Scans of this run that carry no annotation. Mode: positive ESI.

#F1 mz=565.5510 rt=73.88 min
309.269 1000; 281.224 555; 253.307 369; 297.270 325; 141.068 300; 291.288 299; 169.093 292; 183.160 267; 225.222 262; 155.071 239; 239.219 202; 197.109 197; 127.075 157; 325.312 151; 263.210 136; 547.521 114; 548.389 97; 113.125 84; 211.230 77; 267.236 63; 556.885 60; 285.304 53; 151.165 50; 137.105 50; 505.131 50; 249.239 39; 125.150 38; 509.405 37; 310.325 35; 207.206 34; 221.229 32; 299.270 31; 327.132 30; 529.532 26; 341.413 24; 522.368 24

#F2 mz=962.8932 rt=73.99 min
689.680 1000; 577.536 747; 663.658 710; 661.655 347; 579.568 217; 945.920 165; 551.499 129; 605.562 109; 635.625 51; 578.238 36; 549.535 34; 633.687 34; 717.738 33; 664.263 32; 607.614 28

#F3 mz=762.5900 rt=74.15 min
184.018 1000; 185.016 238; 577.528 106; 186.010 88; 744.568 40; 385.267 27; 378.228 22

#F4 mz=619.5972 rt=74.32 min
363.286 1000; 345.387 376; 601.629 312; 247.244 242; 602.644 173; 337.384 171; 319.378 130; 297.277 124; 307.222 122; 281.249 103; 179.113 103; 149.066 101; 392.368 96; 335.352 89; 379.345 89; 219.202 86; 136.980 85; 169.127 85; 295.316 78; 336.337 76; 279.289 74; 323.299 71; 183.230 68; 265.297 66; 568.840 66; 364.310 65; 193.219 65; 205.180 63; 532.499 58; 324.213 58; 280.237 58; 303.284 57; 155.038 54; 249.280 54; 383.322 53; 589.647 53

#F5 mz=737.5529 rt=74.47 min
263.250 1000; 663.534 620; 719.615 526; 591.649 350; 613.613 210; 425.443 203; 475.325 198; 720.483 190; 509.530 184; 186.048 175; 184.098 163; 702.529 129; 265.284 127; 385.415 113; 185.092 112; 601.791 104; 639.675 93; 473.303 92; 629.642 85; 369.365 82; 255.229 80; 552.409 74; 349.298 74; 597.886 74; 453.378 72; 519.608 70; 211.028 69; 196.008 69; 543.472 68; 672.614 67; 234.145 63; 721.876 62; 481.228 61; 706.696 53; 439.375 52; 189.092 52

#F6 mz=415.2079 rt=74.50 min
119.038 1000; 295.073 282; 127.051 109; 277.080 82; 133.017 54; 397.269 49; 247.134 42; 279.188 35; 91.110 31; 259.179 29; 151.066 21

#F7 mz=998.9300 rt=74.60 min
982.044 1000; 980.947 468; 913.942 190; 656.702 150; 658.578 128; 725.834 124; 651.752 100; 651.143 85; 957.004 80; 671.101 72; 982.928 66; 741.772 62; 309.283 54; 963.676 53; 605.670 52; 713.955 50; 939.064 44; 675.894 42; 836.602 41; 613.478 41; 677.937 41; 599.432 40; 717.776 40; 724.625 38; 738.824 37; 906.413 37; 921.736 36; 607.792 34; 647.729 33; 649.924 27; 774.428 27; 543.413 26; 344.224 25; 911.603 24; 646.800 23; 615.566 23

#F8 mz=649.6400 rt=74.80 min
392.381 1000; 393.440 715; 374.417 479; 391.387 420; 375.398 298; 373.341 262; 631.674 250; 309.345 92; 169.203 82; 364.343 80; 297.241 73; 593.397 66; 632.573 65; 225.208 64; 248.294 60; 239.249 57; 348.335 57; 151.165 55; 298.341 51; 619.628 50; 262.292 47; 394.484 46; 337.358 45; 197.190 45; 339.323 45; 207.241 43; 266.268 42; 265.290 41; 276.297 40; 281.119 40; 247.280 38; 289.254 37; 322.365 37; 193.222 36; 366.404 36; 261.328 36

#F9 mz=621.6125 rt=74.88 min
365.428 1000; 239.181 958; 309.293 826; 347.424 623; 297.205 484; 211.176 456; 197.199 436; 169.123 426; 155.095 424; 225.165 386; 337.334 340; 183.132 327; 281.269 284; 603.598 270; 141.117 210; 604.526 178; 325.309 147; 375.397 111; 127.087 97; 235.231 94; 346.343 88; 566.441 83; 491.483 65; 363.379 61; 267.257 61; 392.414 59; 562.070 57; 291.348 54; 577.589 53; 527.304 53; 319.249 52; 313.255 50; 223.092 50; 295.296 48; 179.215 47; 257.273 43

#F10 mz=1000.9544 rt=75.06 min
984.030 1000; 673.720 779; 982.396 769; 717.709 638; 973.679 526; 658.775 518; 661.804 466; 983.313 459; 919.390 457; 834.023 447; 586.631 428; 745.763 404; 691.634 401; 633.642 384; 687.924 363; 657.051 355; 669.539 301; 783.535 300; 392.292 283; 716.697 270; 701.751 266; 942.010 240; 686.694 223; 303.056 215; 854.154 201; 865.712 172; 676.538 168; 309.159 159; 645.907 143; 503.392 135; 463.300 132; 611.740 121; 715.883 117; 591.627 114; 614.647 106; 944.548 100

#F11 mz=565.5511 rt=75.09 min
309.245 1000; 297.216 582; 281.328 524; 291.336 469; 253.283 458; 169.188 371; 548.395 302; 183.166 258; 547.766 251; 141.176 224; 155.170 189; 211.190 174; 557.117 150; 239.196 148; 325.318 137; 257.302 132; 127.101 115; 197.248 114; 225.219 103; 123.042 91; 504.125 82; 310.286 82; 263.255 82; 535.446 80; 299.221 80; 165.141 72; 505.519 71; 353.385 57; 151.108 56; 510.192 54; 267.312 50; 327.313 47; 514.217 47; 492.161 45; 398.382 42; 258.188 41

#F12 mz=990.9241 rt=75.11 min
691.674 1000; 605.553 985; 689.644 938; 717.680 623; 577.511 534; 663.621 208; 974.030 151; 579.529 138; 661.628 81; 607.614 51; 633.624 43; 635.634 25

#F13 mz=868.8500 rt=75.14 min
783.611 1000; 784.568 377; 809.549 218; 587.590 203; 613.514 157; 611.756 129; 792.935 105; 850.275 98; 581.669 98; 523.430 94; 513.542 85; 851.789 81; 608.638 80; 781.594 76; 591.707 75; 483.216 75; 283.176 71; 753.642 71; 736.278 69; 851.095 65; 710.613 65; 623.718 63; 641.720 62; 482.368 61; 549.470 60; 563.694 58; 816.025 56; 832.837 53; 423.245 53; 609.653 52; 243.020 52; 566.461 51; 627.493 50; 686.823 50; 705.660 50; 628.548 50

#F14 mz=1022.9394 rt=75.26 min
677.668 1000; 1005.810 868; 737.735 202; 1006.564 183; 311.306 105; 637.708 91; 678.371 87; 722.751 83; 738.800 68; 661.790 64; 693.606 61; 664.879 60; 363.354 56; 676.797 56; 691.252 55; 721.637 47; 665.670 46; 478.401 35; 609.713 34; 923.992 33; 987.558 32; 663.746 32; 937.862 31; 682.510 31; 961.401 30; 675.695 30; 719.720 30; 264.234 28; 680.010 28; 416.042 27; 627.664 27; 813.957 26; 655.484 26; 935.732 25; 471.873 24; 451.875 24

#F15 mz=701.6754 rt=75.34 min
419.402 1000; 391.363 933; 401.383 588; 373.360 537; 683.746 97; 307.299 95; 275.263 82; 191.199 78; 317.266 76; 247.180 73; 349.306 70; 303.380 69; 219.230 61; 289.327 60; 205.181 57; 293.274 56; 165.158 54; 335.371 52; 261.220 46; 184.038 46; 163.123 45; 345.333 45; 363.403 44; 321.388 43; 323.333 43; 193.167 42; 351.418 42; 207.229 42; 665.647 32; 179.116 32; 684.538 32; 265.203 30; 331.296 28; 177.132 27; 149.140 24; 291.354 21

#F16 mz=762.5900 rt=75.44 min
184.011 1000; 185.016 239; 186.036 106; 577.682 101; 378.279 56; 744.451 24

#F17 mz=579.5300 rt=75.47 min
239.195 1000; 267.234 690; 571.031 305; 561.416 206; 249.304 136; 266.216 132; 137.166 121; 240.197 106; 453.220 97; 151.167 88; 265.321 80; 562.443 78; 221.130 64; 125.148 64; 323.365 58; 295.265 51; 549.475 48; 153.165 44; 139.170 37; 454.207 33; 241.272 30; 322.316 30; 434.885 28

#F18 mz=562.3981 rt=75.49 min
544.499 1000; 545.441 262; 279.201 259; 502.653 199; 526.613 126; 238.212 107; 303.136 96; 540.592 91; 520.365 86; 475.245 85; 527.245 84; 324.241 80; 450.413 80; 554.359 73; 392.426 72; 282.273 63; 265.316 61; 503.506 56; 420.248 53; 516.268 51; 532.423 51; 219.205 50; 155.106 49; 298.231 48; 423.214 48; 307.348 44; 237.229 44; 507.162 44; 387.392 44; 200.081 43; 399.259 41; 449.332 39; 276.342 39; 465.339 35; 299.293 34; 135.110 34

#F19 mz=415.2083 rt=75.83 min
119.050 1000; 295.087 322; 277.087 100; 133.028 81; 126.967 56; 279.151 35; 397.366 34; 91.107 28; 247.084 27

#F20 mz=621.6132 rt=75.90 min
365.363 1000; 347.342 711; 239.208 613; 225.154 586; 297.240 538; 211.154 376; 155.089 370; 197.130 328; 603.546 324; 183.100 306; 253.249 239; 169.080 197; 141.060 194; 257.219 177; 127.132 115; 604.619 108; 565.390 106; 281.294 79; 113.146 71; 375.446 69; 577.474 68; 337.321 66; 591.684 58; 151.114 53; 487.208 50; 165.213 48; 267.279 47; 566.417 47; 393.270 47; 605.414 46; 433.472 42; 184.203 42; 298.142 40; 139.130 39; 193.226 38; 562.268 38

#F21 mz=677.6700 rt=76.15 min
677.671 1000; 660.526 875; 393.407 631; 617.503 630; 621.502 529; 392.457 522; 659.635 509; 375.455 471; 391.340 418; 661.498 380; 374.407 372; 184.087 216; 373.351 150; 370.300 131; 394.182 118; 332.272 117; 376.799 116; 565.351 107; 351.381 102; 293.343 101; 622.363 94; 402.488 89; 604.450 87; 616.632 85; 275.211 82; 631.540 79; 575.825 75; 171.096 73; 291.324 72; 221.146 69; 299.221 66; 318.158 62; 401.339 62; 170.175 61; 239.205 59; 324.340 59

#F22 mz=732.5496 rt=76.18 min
184.001 1000; 591.577 133; 714.648 75; 715.517 46; 392.335 32; 394.331 22; 184.860 22; 364.282 21

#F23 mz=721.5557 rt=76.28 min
184.011 1000; 595.326 270; 606.543 226; 704.571 226; 185.043 166; 661.514 160; 703.537 133; 597.548 109; 580.601 39; 596.522 34; 186.079 23; 575.098 21

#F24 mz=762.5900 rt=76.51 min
183.998 1000; 185.009 271; 186.067 117; 577.523 95; 378.321 59; 621.588 47; 506.405 22

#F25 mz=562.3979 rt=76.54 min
562.403 1000; 544.376 410; 545.324 256; 527.401 105; 475.431 75; 280.269 72; 446.460 72; 503.153 70; 312.359 62; 366.392 62; 415.339 60; 247.138 59; 358.820 57; 532.628 56; 548.146 55; 526.546 54; 546.447 52; 547.343 52; 498.289 50; 484.488 48; 486.535 46; 308.031 46; 369.423 42; 281.059 41; 485.498 40; 427.457 39; 147.094 39; 157.128 36; 326.340 35; 261.306 35; 195.247 35; 441.400 34; 516.349 33; 340.167 32; 282.229 31; 403.289 29

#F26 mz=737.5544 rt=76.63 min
663.539 1000; 263.194 667; 719.576 454; 475.473 273; 184.049 254; 591.607 253; 677.413 212; 592.994 212; 601.730 209; 625.491 204; 679.520 137; 377.252 125; 519.596 123; 448.907 116; 693.351 113; 530.327 109; 186.016 106; 695.681 101; 236.150 96; 497.608 88; 613.577 79; 720.488 79; 227.052 76; 607.340 75; 304.112 73; 641.437 70; 702.675 70; 609.360 69; 622.332 68; 474.184 68; 664.559 67; 360.338 63; 681.600 60; 602.559 60; 608.368 59; 429.457 58

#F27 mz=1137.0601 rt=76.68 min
863.890 1000; 862.834 647; 835.842 324; 834.867 228; 861.826 121; 833.944 44

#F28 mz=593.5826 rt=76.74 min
585.070 1000; 337.308 562; 281.290 404; 575.466 197; 155.168 177; 183.159 176; 319.373 173; 309.301 173; 197.208 143; 459.078 127; 211.254 124; 576.441 120; 297.244 111; 225.056 105; 253.280 79; 537.453 77; 310.257 72; 169.142 65; 356.416 59; 311.236 58; 585.917 54; 533.378 52; 488.351 51; 127.112 49; 577.155 47; 551.486 43; 165.129 42; 482.664 42; 179.148 40; 243.161 39; 454.332 38; 317.689 37; 549.372 34; 221.200 33; 474.416 33; 559.517 33

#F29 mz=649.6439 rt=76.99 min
649.643 1000; 375.356 715; 393.360 685; 239.167 448; 297.240 446; 631.679 408; 253.198 377; 169.147 322; 183.098 317; 197.205 267; 155.079 241; 211.193 239; 632.557 222; 267.186 218; 225.209 216; 141.060 188; 376.370 124; 281.315 107; 593.581 101; 394.334 68; 392.437 67; 295.288 62; 127.137 59; 254.285 55; 298.201 54; 319.272 46; 265.277 45; 151.122 43; 339.291 42; 305.299 42; 181.119 41; 640.482 40; 183.991 38; 165.171 37; 291.344 37; 509.551 36

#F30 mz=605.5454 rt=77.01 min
605.538 1000; 265.231 398; 267.221 139; 321.253 93; 247.206 78; 531.525 60; 341.276 50; 266.272 35; 249.190 30; 135.120 25; 293.213 24; 587.610 24; 149.119 24; 268.246 22; 137.077 22; 165.161 22; 151.075 21; 549.456 21; 323.346 20; 179.155 14; 532.545 14; 239.238 14; 163.123 13; 588.610 13; 303.287 13; 349.329 11; 153.096 11; 251.200 10; 237.090 10; 193.206 9; 177.140 9; 325.343 8

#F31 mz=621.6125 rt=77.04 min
337.371 1000; 281.299 891; 211.224 827; 325.330 766; 253.268 716; 183.164 627; 169.210 500; 565.416 500; 603.748 494; 319.365 476; 197.176 449; 141.084 445; 155.130 435; 297.303 348; 353.437 328; 310.364 322; 291.346 291; 604.585 289; 225.191 235; 239.262 233; 295.347 186; 585.667 155; 613.012 147; 151.180 138; 354.319 138; 546.294 121; 137.101 107; 139.913 104; 298.169 100; 537.711 97; 199.186 94; 427.112 93; 265.190 93; 594.495 91; 557.351 87; 457.198 84

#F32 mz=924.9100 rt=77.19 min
907.712 1000; 665.608 701; 605.641 552; 625.526 551; 298.951 434; 577.598 384; 865.531 354; 668.565 311; 579.458 307; 906.509 289; 642.738 245; 586.198 217; 775.437 207; 651.589 188; 592.592 187; 633.654 161; 515.513 155; 839.308 155; 632.725 154; 603.594 149; 916.233 145; 688.025 124; 682.918 121; 641.421 107; 545.417 100; 639.086 98; 796.868 96; 629.911 94; 667.600 91; 402.415 90; 341.334 87; 854.001 85; 910.166 84; 663.761 84; 895.400 80; 670.247 80

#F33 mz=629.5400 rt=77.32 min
341.259 1000; 342.282 352; 343.307 235; 345.247 200; 271.164 96; 289.182 74; 611.671 47; 267.323 45; 555.584 35; 264.188 33; 612.633 32; 177.154 32; 346.207 31; 175.178 28; 339.329 24; 145.083 22; 270.278 21; 269.176 20

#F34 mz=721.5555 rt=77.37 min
184.050 1000; 595.440 353; 704.362 352; 606.449 298; 661.526 197; 184.986 165; 597.525 125; 580.632 57; 469.182 33; 483.543 30; 538.545 28; 596.321 28; 579.649 26; 634.464 24; 592.443 21; 620.532 21; 704.976 20; 280.709 20

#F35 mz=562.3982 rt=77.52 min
544.611 1000; 545.522 594; 502.456 322; 461.236 250; 264.255 188; 381.202 175; 279.346 159; 534.282 142; 426.257 117; 241.243 113; 475.299 109; 248.874 108; 323.196 103; 427.780 91; 503.691 90; 540.165 89; 442.526 83; 532.442 83; 169.122 79; 520.142 79; 199.091 75; 282.783 72; 308.180 71; 350.276 68; 124.122 68; 371.308 59; 383.464 57; 291.255 54; 456.486 51; 518.580 47; 337.319 44; 526.539 42; 546.254 41; 326.326 41; 406.334 40; 359.117 40

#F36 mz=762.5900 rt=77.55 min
184.003 1000; 184.979 223; 185.972 109; 577.569 99; 621.524 47; 744.809 45; 378.375 37; 385.346 21

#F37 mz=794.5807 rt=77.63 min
184.003 1000; 653.576 965; 523.491 644; 735.500 569; 521.456 358; 549.565 347; 614.556 238; 495.525 227; 457.253 138; 777.706 135; 736.644 133; 776.620 127; 551.618 125; 459.320 118; 537.509 86; 616.641 65; 563.561 56; 264.211 48; 184.955 47; 508.433 47; 526.313 47; 652.841 43; 632.783 37; 622.909 37; 577.527 37; 639.562 37; 522.527 35; 611.552 35; 601.617 35; 438.229 35; 437.246 32; 535.478 32; 751.542 31; 671.634 30; 785.290 29; 198.896 28

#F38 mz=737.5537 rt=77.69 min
263.243 1000; 663.572 629; 475.419 323; 720.596 284; 613.627 262; 265.292 253; 719.670 224; 591.544 183; 639.681 170; 679.486 166; 601.685 159; 596.649 157; 711.011 154; 607.315 142; 664.358 137; 303.288 131; 694.467 130; 301.305 111; 702.454 92; 496.383 90; 525.589 84; 608.290 83; 437.504 79; 695.484 78; 482.438 77; 611.287 74; 184.072 73; 614.527 69; 597.384 66; 652.039 65; 490.287 58; 583.503 58; 622.589 57; 456.363 57; 217.060 52; 658.646 51

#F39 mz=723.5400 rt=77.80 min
599.513 1000; 706.640 222; 664.601 214; 364.309 176; 365.212 88; 663.697 78; 705.750 76; 715.042 61; 249.220 59; 625.649 55; 577.667 54; 270.756 52; 359.313 47; 681.551 40; 608.196 40; 687.621 39; 679.794 39; 360.313 37; 558.492 29; 600.506 28; 660.828 27; 357.937 27; 443.423 24; 212.115 24; 456.370 24; 467.417 23; 695.595 23; 463.366 22; 362.351 22; 267.137 21; 544.488 20; 184.051 20

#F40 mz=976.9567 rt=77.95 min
891.753 1000; 716.446 761; 782.674 628; 960.007 587; 591.662 564; 807.664 545; 916.439 543; 496.838 526; 885.475 498; 672.612 481; 958.918 468; 657.607 392; 929.911 378; 675.781 322; 694.783 253; 663.091 250; 815.461 239; 504.362 224; 293.349 216; 713.538 214; 402.108 210; 763.727 192; 458.947 189; 944.794 169; 917.504 153; 673.639 153; 419.370 140; 691.811 136; 554.439 134; 507.024 129

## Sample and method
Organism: Homo sapiens
MS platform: LTQ Orbitrap Velos
Preparation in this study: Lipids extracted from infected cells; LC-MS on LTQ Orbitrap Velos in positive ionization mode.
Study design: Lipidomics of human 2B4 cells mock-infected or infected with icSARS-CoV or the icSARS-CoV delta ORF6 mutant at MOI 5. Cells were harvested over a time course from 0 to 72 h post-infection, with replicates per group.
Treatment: icSARS-CoV delta ORF6 mutant infection
Time: 72 h post-infection
Strain: 2B4
Method: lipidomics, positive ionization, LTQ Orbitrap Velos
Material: cells
Dose: MOI 5
Study: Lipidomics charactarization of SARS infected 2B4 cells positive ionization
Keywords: proteomics
